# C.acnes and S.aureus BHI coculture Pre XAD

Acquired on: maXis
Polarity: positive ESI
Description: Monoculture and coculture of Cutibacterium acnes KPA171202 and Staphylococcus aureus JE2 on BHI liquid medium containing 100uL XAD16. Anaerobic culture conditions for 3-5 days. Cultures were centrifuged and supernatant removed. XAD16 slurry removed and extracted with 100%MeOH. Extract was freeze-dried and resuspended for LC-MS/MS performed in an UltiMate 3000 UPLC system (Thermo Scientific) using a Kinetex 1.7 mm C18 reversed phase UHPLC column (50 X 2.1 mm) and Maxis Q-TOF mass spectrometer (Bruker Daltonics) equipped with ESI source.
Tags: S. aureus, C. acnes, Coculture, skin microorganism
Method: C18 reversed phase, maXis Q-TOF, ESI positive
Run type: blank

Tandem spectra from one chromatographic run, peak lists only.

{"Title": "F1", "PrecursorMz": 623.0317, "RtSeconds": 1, "mz": [623.031, 558.017, 540.006, 477.989, 475.994, 455.988, 415.973, 413.978, 393.972, 331.954], "I": [999, 321, 964, 379, 224, 200, 135, 156, 214, 129]}

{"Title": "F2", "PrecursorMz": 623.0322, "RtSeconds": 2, "mz": [623.030, 558.016, 541.009, 540.005, 477.989, 475.993, 455.988, 415.972, 413.976, 393.970], "I": [999, 332, 118, 964, 393, 212, 185, 136, 146, 207]}

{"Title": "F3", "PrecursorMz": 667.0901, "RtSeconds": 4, "mz": [623.027, 622.028, 560.665, 558.030, 540.001, 477.996, 407.921, 333.919, 299.060], "I": [167, 999, 32, 44, 109, 71, 37, 40, 35]}

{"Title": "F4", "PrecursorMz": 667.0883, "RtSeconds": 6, "mz": [624.046, 623.041, 622.028, 558.003, 540.014, 477.987, 457.994, 455.989, 439.828, 221.089], "I": [57, 182, 999, 36, 102, 53, 36, 42, 38, 30]}

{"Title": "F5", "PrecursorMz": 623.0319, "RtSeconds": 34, "mz": [558.055, 558.000, 540.043, 539.992, 478.017, 477.974, 476.035, 475.979, 455.971, 393.961], "I": [286, 311, 748, 999, 303, 397, 186, 208, 179, 251]}

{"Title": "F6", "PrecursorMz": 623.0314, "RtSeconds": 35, "mz": [623.040, 558.029, 540.012, 478.000, 476.011, 456.001, 415.982, 414.001, 393.995, 331.971], "I": [999, 240, 724, 276, 146, 130, 106, 91, 146, 88]}

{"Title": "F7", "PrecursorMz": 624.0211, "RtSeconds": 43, "mz": [622.085, 622.003, 558.068, 557.999, 540.055, 539.985, 478.032, 477.974], "I": [999, 854, 11, 16, 48, 49, 16, 15]}

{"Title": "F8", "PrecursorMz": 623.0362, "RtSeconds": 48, "mz": [623.036, 558.021, 541.013, 540.010, 477.994, 475.998, 455.991, 415.976, 413.980, 393.974], "I": [999, 369, 113, 967, 416, 229, 201, 146, 139, 211]}

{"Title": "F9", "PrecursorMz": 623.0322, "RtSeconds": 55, "mz": [623.034, 558.019, 540.008, 477.992, 475.998, 455.990, 415.975, 413.979, 393.973, 331.956], "I": [973, 307, 999, 344, 215, 181, 129, 141, 193, 105]}

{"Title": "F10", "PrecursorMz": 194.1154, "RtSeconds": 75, "mz": [194.112, 172.016, 171.020, 137.054, 136.048, 135.043, 117.032, 108.049, 107.051, 98.062], "I": [78, 84, 68, 60, 175, 999, 41, 65, 555, 47]}

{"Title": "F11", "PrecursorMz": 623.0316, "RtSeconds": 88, "mz": [623.032, 558.016, 541.010, 540.006, 477.990, 475.995, 455.988, 415.974, 413.978, 393.972], "I": [986, 326, 112, 999, 372, 228, 194, 114, 133, 191]}

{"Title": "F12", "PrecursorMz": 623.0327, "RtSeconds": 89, "mz": [623.031, 558.017, 540.006, 477.989, 475.995, 455.988, 415.974, 413.976, 393.972, 331.955], "I": [968, 361, 999, 386, 226, 189, 137, 123, 220, 120]}

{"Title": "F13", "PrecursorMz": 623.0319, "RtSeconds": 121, "mz": [623.032, 558.017, 541.009, 540.007, 477.990, 475.994, 455.988, 415.973, 413.977, 393.972], "I": [995, 330, 118, 999, 361, 225, 178, 152, 127, 226]}

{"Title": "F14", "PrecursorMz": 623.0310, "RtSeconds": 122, "mz": [623.031, 558.017, 541.009, 540.006, 477.989, 475.994, 455.987, 415.973, 413.978, 393.972], "I": [999, 317, 119, 988, 352, 236, 186, 146, 142, 230]}

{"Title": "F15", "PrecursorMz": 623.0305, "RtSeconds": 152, "mz": [623.032, 558.016, 541.005, 540.005, 477.989, 475.994, 455.987, 415.972, 413.977, 393.969], "I": [953, 341, 123, 999, 382, 213, 204, 126, 137, 221]}

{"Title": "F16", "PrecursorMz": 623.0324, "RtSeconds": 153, "mz": [623.032, 558.016, 541.008, 540.005, 477.989, 475.992, 455.986, 415.972, 413.976, 393.969], "I": [959, 326, 120, 999, 376, 234, 194, 147, 143, 205]}

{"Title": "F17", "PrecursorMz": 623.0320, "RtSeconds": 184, "mz": [623.032, 558.017, 540.006, 477.989, 475.993, 455.988, 415.973, 413.977, 393.971, 331.955], "I": [944, 303, 999, 375, 226, 178, 141, 142, 208, 116]}

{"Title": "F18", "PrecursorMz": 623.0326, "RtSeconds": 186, "mz": [623.032, 558.015, 541.005, 540.006, 477.989, 475.993, 455.987, 415.972, 413.976, 393.971], "I": [942, 310, 125, 999, 376, 222, 206, 153, 142, 228]}

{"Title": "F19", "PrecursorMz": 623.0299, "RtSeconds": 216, "mz": [623.033, 558.018, 540.007, 477.991, 475.995, 455.989, 415.974, 413.980, 393.972, 331.954], "I": [999, 369, 991, 375, 249, 186, 141, 151, 228, 110]}

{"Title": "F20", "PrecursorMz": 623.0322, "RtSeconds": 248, "mz": [623.032, 558.018, 541.010, 540.007, 477.990, 475.994, 455.989, 415.973, 413.977, 393.972], "I": [960, 313, 131, 999, 386, 231, 200, 136, 148, 226]}

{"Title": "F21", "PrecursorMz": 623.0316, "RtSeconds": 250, "mz": [623.033, 558.016, 541.009, 540.007, 477.990, 475.995, 455.988, 415.973, 413.977, 393.970], "I": [995, 331, 121, 999, 406, 237, 224, 162, 152, 223]}

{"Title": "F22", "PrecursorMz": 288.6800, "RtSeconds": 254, "mz": [256.999, 252.154, 251.149, 224.159, 223.155, 206.129, 178.136, 138.064, 116.072, 110.071], "I": [77, 84, 571, 171, 999, 109, 161, 67, 252, 615]}

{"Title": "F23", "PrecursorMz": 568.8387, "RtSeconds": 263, "mz": [468.244, 399.189, 339.205, 231.118, 230.114, 226.119, 213.087, 186.123, 133.057, 129.104], "I": [162, 41, 121, 174, 999, 313, 157, 50, 39, 94]}

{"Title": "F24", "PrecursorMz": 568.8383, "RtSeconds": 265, "mz": [566.363, 468.246, 339.199, 231.114, 230.115, 226.120, 213.089, 136.061, 133.063, 129.103], "I": [60, 195, 135, 156, 999, 193, 107, 76, 107, 146]}

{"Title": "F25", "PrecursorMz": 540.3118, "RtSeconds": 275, "mz": [537.296, 509.304, 409.248, 216.144, 215.139, 200.137, 195.112, 183.117, 155.122, 141.105], "I": [190, 92, 100, 103, 999, 681, 98, 145, 174, 141]}

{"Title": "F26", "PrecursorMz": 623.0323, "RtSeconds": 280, "mz": [623.034, 558.017, 541.009, 540.007, 477.991, 475.996, 455.989, 415.973, 413.978, 393.971], "I": [999, 326, 123, 995, 400, 240, 225, 130, 167, 213]}

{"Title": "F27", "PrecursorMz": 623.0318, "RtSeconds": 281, "mz": [623.031, 558.017, 541.008, 540.006, 477.990, 475.995, 455.988, 415.974, 413.978, 393.971], "I": [978, 344, 112, 999, 363, 236, 194, 137, 138, 254]}

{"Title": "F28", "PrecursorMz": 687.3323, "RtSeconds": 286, "mz": [619.302, 534.220, 440.247, 343.200, 288.121, 230.158, 229.155, 217.081, 212.105, 189.087], "I": [96, 165, 182, 96, 144, 118, 999, 204, 280, 114]}

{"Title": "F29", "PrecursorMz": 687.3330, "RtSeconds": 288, "mz": [534.224, 441.251, 440.248, 343.199, 288.118, 230.154, 229.154, 217.081, 212.106, 185.091], "I": [94, 70, 217, 89, 204, 115, 999, 129, 170, 69]}

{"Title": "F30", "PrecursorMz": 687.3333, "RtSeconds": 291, "mz": [534.221, 440.251, 343.203, 309.146, 230.160, 229.156, 217.083, 212.102, 184.107, 167.080], "I": [133, 192, 51, 69, 130, 999, 182, 198, 49, 56]}

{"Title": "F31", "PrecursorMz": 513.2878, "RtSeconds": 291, "mz": [455.266, 427.273, 358.210, 342.182, 246.116, 245.115, 227.109, 217.131, 195.114, 171.148], "I": [193, 151, 114, 311, 107, 999, 147, 121, 107, 216]}

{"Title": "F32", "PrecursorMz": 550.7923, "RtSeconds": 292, "mz": [365.223, 337.224, 231.119, 230.112, 217.134, 213.085, 183.149, 147.079, 136.076, 116.072], "I": [138, 209, 142, 999, 130, 202, 242, 114, 221, 120]}

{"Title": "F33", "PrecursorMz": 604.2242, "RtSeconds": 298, "mz": [259.091, 230.101, 229.096, 227.117, 188.068, 185.079, 184.078, 183.091, 173.096, 156.082], "I": [150, 232, 999, 130, 114, 99, 644, 140, 91, 72]}

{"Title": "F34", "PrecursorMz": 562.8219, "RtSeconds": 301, "mz": [472.294, 456.266, 455.262, 344.183, 342.181, 245.129, 229.117, 227.102, 199.106, 171.148], "I": [724, 401, 772, 699, 392, 668, 472, 978, 999, 826]}

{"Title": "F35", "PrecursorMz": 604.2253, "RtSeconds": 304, "mz": [328.127, 265.105, 259.097, 230.105, 229.098, 227.123, 188.073, 185.079, 184.077, 183.094], "I": [58, 54, 135, 105, 999, 49, 53, 80, 368, 193]}

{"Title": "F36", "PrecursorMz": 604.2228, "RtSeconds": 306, "mz": [259.090, 255.111, 230.103, 229.099, 227.118, 188.070, 185.084, 184.077, 183.092, 156.081], "I": [112, 85, 168, 999, 68, 55, 64, 428, 141, 68]}

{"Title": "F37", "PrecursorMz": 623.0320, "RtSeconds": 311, "mz": [623.034, 558.017, 541.011, 540.008, 477.990, 475.994, 455.989, 415.972, 413.978, 393.972], "I": [981, 328, 146, 999, 386, 207, 183, 155, 133, 210]}

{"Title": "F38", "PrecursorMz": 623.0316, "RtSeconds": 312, "mz": [623.031, 558.017, 541.009, 540.006, 477.990, 475.995, 455.987, 415.973, 413.977, 393.971], "I": [914, 327, 119, 999, 380, 249, 193, 149, 150, 219]}

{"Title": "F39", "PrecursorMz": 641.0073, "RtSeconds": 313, "mz": [623.013, 602.029, 544.110, 411.220, 409.112, 284.126, 244.127, 186.123, 183.147, 167.090], "I": [476, 993, 452, 470, 452, 999, 993, 999, 518, 523]}

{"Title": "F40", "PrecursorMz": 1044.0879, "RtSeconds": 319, "mz": [1041.425, 926.501, 828.439, 827.427, 583.321, 356.138, 274.092, 246.113, 245.112, 128.083], "I": [65, 91, 89, 301, 152, 75, 90, 134, 999, 66]}

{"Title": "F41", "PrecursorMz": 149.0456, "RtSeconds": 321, "mz": [134.011, 133.019, 115.008, 107.056], "I": [322, 999, 594, 342]}

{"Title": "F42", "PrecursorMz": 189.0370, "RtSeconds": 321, "mz": [187.214, 171.006, 170.043, 169.035, 167.060, 151.022, 149.053, 134.004, 133.014, 105.071], "I": [45, 40, 132, 999, 117, 107, 56, 48, 148, 41]}

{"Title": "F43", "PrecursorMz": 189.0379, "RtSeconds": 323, "mz": [170.038, 169.035, 167.053, 153.082, 151.024, 150.047, 149.046, 133.015, 105.071, 104.999], "I": [80, 999, 193, 32, 158, 28, 77, 138, 33, 29]}

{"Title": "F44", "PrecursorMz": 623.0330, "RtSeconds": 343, "mz": [558.035, 541.020, 540.022, 478.004, 476.008, 455.994, 415.986, 413.986, 393.977, 351.962], "I": [317, 120, 999, 356, 263, 232, 137, 157, 257, 107]}

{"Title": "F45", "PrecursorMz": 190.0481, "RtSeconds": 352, "mz": [188.131, 162.050, 160.090, 144.041, 133.070, 116.048, 95.082], "I": [56, 999, 56, 204, 62, 125, 54]}

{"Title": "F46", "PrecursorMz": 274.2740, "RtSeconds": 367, "mz": [274.275, 257.265, 256.262, 230.248, 212.238, 202.087, 184.075, 156.084, 106.085, 102.091], "I": [999, 49, 272, 37, 28, 38, 108, 53, 92, 27]}

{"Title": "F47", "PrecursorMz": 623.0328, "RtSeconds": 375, "mz": [623.030, 558.017, 540.004, 477.989, 475.991, 455.988, 415.972, 413.976, 393.970, 331.955], "I": [942, 337, 999, 377, 224, 239, 161, 178, 234, 133]}

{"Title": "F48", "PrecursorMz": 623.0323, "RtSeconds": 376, "mz": [623.033, 558.017, 540.007, 477.990, 475.996, 455.989, 415.973, 413.976, 393.974, 331.957], "I": [926, 370, 999, 354, 235, 207, 129, 160, 213, 130]}

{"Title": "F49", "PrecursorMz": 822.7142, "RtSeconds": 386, "mz": [383.225, 292.107, 275.095, 274.093, 256.083, 232.085, 229.155, 204.089, 197.045, 138.057], "I": [347, 318, 116, 999, 124, 156, 179, 307, 175, 122]}

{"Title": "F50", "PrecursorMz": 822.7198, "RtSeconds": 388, "mz": [790.406, 383.233, 292.104, 275.097, 274.092, 256.079, 229.155, 204.086, 197.046, 186.079], "I": [108, 256, 311, 132, 999, 86, 219, 113, 224, 111]}

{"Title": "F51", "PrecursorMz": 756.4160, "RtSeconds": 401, "mz": [490.158, 472.146, 357.122, 264.102, 247.075, 229.122, 219.080, 201.124, 200.103, 176.038], "I": [805, 431, 308, 474, 811, 412, 312, 393, 482, 999]}

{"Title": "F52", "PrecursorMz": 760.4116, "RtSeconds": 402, "mz": [490.161, 472.145, 409.146, 284.158, 264.101, 247.079, 219.079, 201.120, 176.037, 129.103], "I": [999, 266, 234, 296, 643, 806, 366, 430, 872, 270]}

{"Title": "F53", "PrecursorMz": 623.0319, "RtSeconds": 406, "mz": [623.032, 558.017, 540.006, 477.991, 475.994, 455.988, 415.973, 413.975, 393.970, 331.952], "I": [959, 352, 999, 371, 256, 224, 167, 159, 240, 143]}

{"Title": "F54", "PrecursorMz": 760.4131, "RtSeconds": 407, "mz": [490.160, 375.134, 315.131, 264.103, 247.075, 229.117, 201.126, 200.105, 176.037, 129.103], "I": [588, 263, 222, 365, 690, 361, 517, 290, 999, 213]}

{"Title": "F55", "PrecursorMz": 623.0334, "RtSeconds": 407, "mz": [623.035, 558.016, 541.008, 540.007, 477.990, 475.994, 455.989, 415.973, 413.977, 393.972], "I": [992, 341, 136, 999, 404, 230, 196, 125, 155, 237]}

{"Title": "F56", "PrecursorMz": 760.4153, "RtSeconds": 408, "mz": [490.163, 375.132, 315.131, 264.105, 247.074, 229.115, 201.125, 200.104, 187.145, 176.037], "I": [859, 449, 380, 383, 999, 452, 763, 434, 373, 745]}

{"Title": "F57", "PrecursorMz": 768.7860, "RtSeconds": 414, "mz": [459.231, 347.142, 346.144, 318.152, 305.179, 300.143, 242.142, 233.058, 176.038, 129.101], "I": [263, 209, 999, 909, 304, 266, 183, 738, 219, 280]}

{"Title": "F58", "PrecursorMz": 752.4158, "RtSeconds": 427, "mz": [474.166, 298.107, 284.161, 248.109, 244.094, 231.081, 229.118, 201.123, 200.105, 176.040], "I": [585, 295, 299, 430, 604, 999, 643, 577, 400, 379]}

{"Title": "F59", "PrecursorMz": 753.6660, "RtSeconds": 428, "mz": [490.160, 474.162, 284.159, 248.104, 247.072, 244.091, 231.080, 201.123, 200.104, 176.037], "I": [507, 812, 373, 380, 352, 594, 999, 824, 445, 380]}

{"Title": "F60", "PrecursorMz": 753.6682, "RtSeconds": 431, "mz": [474.164, 456.155, 284.160, 248.104, 244.092, 231.079, 229.119, 201.123, 200.103, 176.037], "I": [488, 249, 238, 330, 440, 999, 238, 650, 258, 242]}
